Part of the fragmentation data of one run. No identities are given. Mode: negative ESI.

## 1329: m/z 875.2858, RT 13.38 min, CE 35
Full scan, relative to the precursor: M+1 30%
strong (>30%): 665.2123
medium (5-30%): 837.0137

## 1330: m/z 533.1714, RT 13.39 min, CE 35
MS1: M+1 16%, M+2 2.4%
strong (>30%): 191.0354 192.0543

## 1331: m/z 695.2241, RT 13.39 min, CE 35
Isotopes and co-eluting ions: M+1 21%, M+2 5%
strong (>30%): 503.2761
medium (5-30%): 353.2245

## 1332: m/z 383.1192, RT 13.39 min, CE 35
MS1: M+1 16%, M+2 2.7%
strong (>30%): 191.0753

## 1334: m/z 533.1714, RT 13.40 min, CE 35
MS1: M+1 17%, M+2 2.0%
strong (>30%): 191.0193

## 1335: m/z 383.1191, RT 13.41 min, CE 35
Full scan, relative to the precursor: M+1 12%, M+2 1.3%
strong (>30%): 191.0976

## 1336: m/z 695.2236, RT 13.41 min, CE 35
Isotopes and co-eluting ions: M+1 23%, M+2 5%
strong (>30%): 503.3096
medium (5-30%): 353.1875
weak (<5%): 323.1917 383.4637

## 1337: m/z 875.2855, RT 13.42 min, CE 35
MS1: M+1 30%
strong (>30%): 591.0328 747.8277
medium (5-30%): 533.9182

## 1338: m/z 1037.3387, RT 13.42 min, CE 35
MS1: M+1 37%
strong (>30%): 845.5034

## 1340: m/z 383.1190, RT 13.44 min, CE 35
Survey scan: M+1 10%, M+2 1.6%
strong (>30%): 191.1106

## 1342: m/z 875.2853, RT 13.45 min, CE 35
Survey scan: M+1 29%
strong (>30%): 475.1606 748.0648
medium (5-30%): 678.3748 684.1932

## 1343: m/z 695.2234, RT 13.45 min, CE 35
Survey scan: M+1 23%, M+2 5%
strong (>30%): 504.3618

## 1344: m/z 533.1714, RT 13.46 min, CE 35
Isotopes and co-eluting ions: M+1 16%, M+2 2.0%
strong (>30%): 191.0726 192.9829
medium (5-30%): 192.0330
weak (<5%): 323.0826

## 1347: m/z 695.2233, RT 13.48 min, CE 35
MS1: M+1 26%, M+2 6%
strong (>30%): 503.5063 504.4294
medium (5-30%): 663.4208

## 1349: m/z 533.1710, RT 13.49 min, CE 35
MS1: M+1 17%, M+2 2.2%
strong (>30%): 191.0728 193.1306
medium (5-30%): 192.0457
weak (<5%): 322.9903

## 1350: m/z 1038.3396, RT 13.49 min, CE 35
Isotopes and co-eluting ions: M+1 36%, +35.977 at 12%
strong (>30%): 756.3812 928.0565

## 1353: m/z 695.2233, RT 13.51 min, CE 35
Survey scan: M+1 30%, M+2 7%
strong (>30%): 503.1282 504.2646 663.3726
medium (5-30%): 620.3054 677.4265

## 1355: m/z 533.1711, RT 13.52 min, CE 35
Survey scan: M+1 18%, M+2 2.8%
strong (>30%): 191.0754 193.0439
medium (5-30%): 192.0348 323.0757
weak (<5%): 342.7479

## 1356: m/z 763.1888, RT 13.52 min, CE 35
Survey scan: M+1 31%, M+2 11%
strong (>30%): 258.9928 421.3177 533.2974
medium (5-30%): 346.0523 553.2192 570.8580 572.4737 702.9771
weak (<5%): 504.4579 743.1495 744.8494 746.1283

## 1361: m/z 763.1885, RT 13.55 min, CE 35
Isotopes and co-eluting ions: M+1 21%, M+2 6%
strong (>30%): 377.1860 421.2375 533.3000 665.2023
medium (5-30%): 259.1938 341.1921 405.3481 456.2044 556.2844 571.0208 572.7197 573.3436 659.3760 689.8190

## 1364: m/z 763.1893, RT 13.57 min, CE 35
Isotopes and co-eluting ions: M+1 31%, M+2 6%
strong (>30%): 259.0990 420.9537 533.2676 571.2230
medium (5-30%): 284.9604 409.1844 448.8051 557.1868 573.3373 665.2593 702.2696

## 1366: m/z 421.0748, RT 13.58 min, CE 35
strong (>30%): 191.0142

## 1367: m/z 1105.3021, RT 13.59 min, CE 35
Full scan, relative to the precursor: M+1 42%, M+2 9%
strong (>30%): 844.0287 1085.9187
medium (5-30%): 894.1021

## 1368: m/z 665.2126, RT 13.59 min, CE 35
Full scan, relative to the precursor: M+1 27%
strong (>30%): 191.0260
medium (5-30%): 473.1295
weak (<5%): 310.7854 323.1297 353.1362 412.9432 454.7859 471.0775 471.9542

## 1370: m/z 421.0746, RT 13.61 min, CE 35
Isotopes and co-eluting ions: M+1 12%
strong (>30%): 191.0531

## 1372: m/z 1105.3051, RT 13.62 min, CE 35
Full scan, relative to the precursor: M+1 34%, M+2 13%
strong (>30%): 912.9066 1085.8188
medium (5-30%): 485.1274 1065.8115

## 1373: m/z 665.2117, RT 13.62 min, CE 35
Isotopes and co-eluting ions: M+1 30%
strong (>30%): 191.0195
medium (5-30%): 322.9913 353.2582 413.0817 473.2477
weak (<5%): 311.1071 382.7589 455.0153 472.3406 490.0117

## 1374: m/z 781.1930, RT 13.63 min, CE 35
strong (>30%): 439.1481 486.2687 550.9967 589.1479 634.9980 693.8486
medium (5-30%): 420.8810 481.2030

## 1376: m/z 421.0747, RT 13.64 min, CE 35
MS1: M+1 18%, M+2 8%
strong (>30%): 191.0279

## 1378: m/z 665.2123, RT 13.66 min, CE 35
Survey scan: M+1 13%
strong (>30%): 191.0362
medium (5-30%): 323.0661 473.1776
weak (<5%): 279.0038 293.0190 311.0501 353.1519 413.0369 455.0388 471.0762 472.1578 485.2059 633.2042

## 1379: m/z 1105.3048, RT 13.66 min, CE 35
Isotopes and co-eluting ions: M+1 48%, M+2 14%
strong (>30%): 1086.0118
medium (5-30%): 678.0507 822.7515 855.6821 874.6302

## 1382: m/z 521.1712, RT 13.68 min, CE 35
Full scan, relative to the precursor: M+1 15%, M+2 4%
strong (>30%): 179.1267
medium (5-30%): 208.9459 262.0593 268.9944 308.9534 321.9337 461.2554
weak (<5%): 298.2480 329.0602 502.9996

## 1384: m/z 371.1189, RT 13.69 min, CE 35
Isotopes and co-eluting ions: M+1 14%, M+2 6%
strong (>30%): 178.0965 180.9716 339.1708
medium (5-30%): 112.9314 131.1445 156.9364 163.1688 178.9604 189.1730 207.0266 239.0869 242.9619 305.2653 321.1121 325.2821 352.9999

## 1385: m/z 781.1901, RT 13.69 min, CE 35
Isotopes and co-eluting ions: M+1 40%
strong (>30%): 438.1363 439.2770 471.2939 687.3730 709.5600
medium (5-30%): 341.3496 421.0403 422.8124 437.2648 534.1135 573.6208 589.0396 605.3304 614.3494 619.0692 691.3858 721.4727 763.4405

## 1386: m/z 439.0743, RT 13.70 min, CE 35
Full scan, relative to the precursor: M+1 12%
strong (>30%): 191.0463 209.0927 259.0750 341.0453 421.1529
medium (5-30%): 207.0131 263.0022 265.1200 277.1790 306.0281 348.7904 353.2030 378.2570 393.3815 395.0122
weak (<5%): 179.1010 264.0948 391.7987

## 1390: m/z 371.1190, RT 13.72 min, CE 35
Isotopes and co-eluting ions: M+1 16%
strong (>30%): 112.9213 163.0360 206.9929 321.0684 339.0882 353.2442
medium (5-30%): 128.9868 130.9524 138.9917 174.9758 180.9635 189.0601 191.2454 208.1265 210.9962 221.0703 248.9432 290.9126 312.1561

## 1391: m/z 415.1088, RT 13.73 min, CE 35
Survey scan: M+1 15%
strong (>30%): 397.0898
medium (5-30%): 204.8612 247.0228 265.1051 269.1353 300.2451 334.9745 355.1152 371.0099

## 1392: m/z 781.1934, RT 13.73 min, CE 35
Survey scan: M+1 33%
strong (>30%): 438.0480 439.1714 471.4290 498.9870 562.6327 589.2613 591.3527 601.0399 608.4673 634.1308
medium (5-30%): 275.0467 551.1858 558.2015 661.4910 669.4323 763.3062

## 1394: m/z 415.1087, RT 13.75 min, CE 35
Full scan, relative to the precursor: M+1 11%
strong (>30%): 397.1465
medium (5-30%): 190.9738 195.0755 292.9952 295.0885 325.2810 352.1036 371.3383

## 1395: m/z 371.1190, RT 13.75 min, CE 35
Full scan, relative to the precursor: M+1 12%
strong (>30%): 163.1275 339.2562
medium (5-30%): 112.8879 128.9551 130.9386 141.1692 156.8287 160.9297 181.0695 207.0685 208.9571 295.1534 321.0414 353.2340
weak (<5%): 171.1554 174.7955 195.0576 270.9708 291.0348 328.0169

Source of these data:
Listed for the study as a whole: Petroselinum crispum, blank sample
MS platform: LTQ-FT (Thermo Fisher Scientific)
Run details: treatment: greenhouse grown; tissue: shoot; cultivar: Paramount; organism: Petroselinum crispum
Dataset: LC-MS analysis of parsley
